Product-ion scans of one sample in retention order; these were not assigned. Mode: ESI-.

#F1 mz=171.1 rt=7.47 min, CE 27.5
strong (>30%): 171.0
medium (5-30%): 125.2 126.2 127.0 149.9 151.7 153.0 158.9
weak (<5%): 148.1 154.1

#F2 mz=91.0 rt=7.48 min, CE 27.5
strong (>30%): 91.0
medium (5-30%): 58.9 70.9
weak (<5%): 89.1

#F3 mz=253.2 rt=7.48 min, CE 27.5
strong (>30%): 234.9 243.1 244.0
medium (5-30%): 209.0 230.7 231.7 234.0 235.9 244.8 253.1

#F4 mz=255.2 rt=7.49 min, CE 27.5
strong (>30%): 232.7 233.4 237.1 246.1 255.1
medium (5-30%): 234.1 238.1 241.0 242.0 247.1

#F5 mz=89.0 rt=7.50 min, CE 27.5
strong (>30%): 89.0
medium (5-30%): 88.0

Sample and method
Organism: Rattus norvegicus
Instrument: Thermo Q Exactive Orbitrap
Sample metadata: material: brain tissue; method: negative mode, reversed phase C18-PFP; chromatography: Reversed phase; ACE Excel 2 C18-PFP (100 x 2.1mm, 2um)
Data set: Cocaine administration and withdrawal
